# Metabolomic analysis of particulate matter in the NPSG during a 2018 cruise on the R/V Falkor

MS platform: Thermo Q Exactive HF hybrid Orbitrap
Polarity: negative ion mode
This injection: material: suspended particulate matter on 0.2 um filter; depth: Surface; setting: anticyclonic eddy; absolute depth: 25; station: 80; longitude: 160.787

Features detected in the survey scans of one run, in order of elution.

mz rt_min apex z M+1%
213.073 15.38 1.1e5 - -
166.054 15.38 1.1e5 - -
60.979 15.40 1.3e5 - -
60.974 15.40 1.2e5 - -
123.019 15.40 1.1e5 - -
191.056 15.40 9.9e4 - -
138.937 15.40 9.4e4 - -
61.027 15.41 2.5e5 - -
89.023 15.41 1.2e5 - -
289.130 15.41 1.1e5 - -
96.976 15.41 9.1e4 - -
60.979 15.43 1.6e5 - -
60.967 15.45 5.6e5 - -
134.960 15.45 1.1e5 - -
273.135 15.45 7.5e4 - -
161.046 15.46 1.7e5 - -
74.024 15.46 1.6e5 - -
259.119 15.46 1.4e5 - -
94.913 15.46 1.3e5 - -
92.024 15.48 5.7e5 - -
134.071 15.49 1.2e5 - -
152.046 15.49 9.9e4 - -
61.017 15.51 5.4e5 - -
277.130 15.51 1.8e5 - -
94.963 15.51 9.4e4 - -
146.024 15.52 1.0e5 - -
227.302 15.54 1.7e5 - -
146.035 15.54 1.1e5 - -
97.065 15.54 8.6e4 - -
61.017 15.55 3.8e5 - -
135.055 15.55 8.7e4 - -
273.135 15.55 8.4e4 - -
129.018 15.57 1.2e5 - -
61.005 15.57 1.1e5 - -
60.973 15.58 2.0e5 - -
252.921 15.58 1.1e5 - -
65.997 15.60 2.9e5 - -
61.027 15.60 2.7e5 - -
110.035 15.60 2.7e5 - -
61.008 15.60 1.4e5 - -
249.970 15.60 1.0e5 - -
69.008 15.61 2.0e5 - -
110.043 15.61 1.1e5 - -
61.009 15.63 1.6e5 - -
171.138 15.63 1.2e5 - -
213.149 15.64 1.3e5 - -
147.029 15.64 8.9e4 - -
159.067 15.66 3.6e5 - -
124.051 15.66 2.6e5 - -
93.008 15.66 1.8e5 - -
110.024 15.66 1.1e5 - -
139.050 15.66 1.1e5 - -
138.030 15.66 1.0e5 - -
134.960 15.66 7.8e4 - -
243.124 15.66 6.4e4 - -
94.913 15.68 1.6e5 - -
152.046 15.68 1.4e5 - -
134.894 15.68 1.0e5 - -
133.059 15.68 5.8e4 - -
60.869 15.69 4.7e5 - -
143.915 15.69 1.5e5 - -
92.959 15.69 1.3e5 - -
84.008 15.69 1.1e5 - -
165.019 15.69 9.4e4 - -
130.040 15.71 5.5e5 - -
194.905 15.71 3.6e5 - -
90.009 15.71 3.1e5 - -
202.073 15.71 2.2e5 - -
133.040 15.71 2.1e5 - -
198.078 15.71 1.9e5 - -
146.071 15.71 1.9e5 - -
190.073 15.71 1.7e5 - -
160.051 15.71 1.6e5 - -
201.077 15.71 1.4e5 - -
200.094 15.71 1.3e5 - -
174.067 15.71 1.2e5 - -
165.077 15.71 9.1e4 - -
148.051 15.72 5.7e5 - -
121.051 15.72 5.3e5 - -
136.051 15.72 4.7e5 - -
122.035 15.72 4.2e5 - -
171.067 15.72 4.2e5 - -
118.040 15.72 4.1e5 - -
157.051 15.72 3.9e5 - -
107.024 15.72 3.2e5 - -
162.066 15.72 2.4e5 - -
144.056 15.72 1.8e5 - -
119.024 15.72 1.6e5 - -
94.029 15.72 1.4e5 - -
89.013 15.72 1.2e5 - -
146.035 15.72 1.2e5 - -
135.055 15.72 1.1e5 - -
209.009 15.74 1.6e5 - -
127.039 15.74 1.4e5 - -
216.089 15.74 9.2e4 - -
135.019 15.74 6.7e4 - -
80.964 15.78 4.5e5 - -
60.957 15.78 3.0e5 - -
60.974 15.78 1.5e5 - -
117.018 15.78 1.5e5 - -
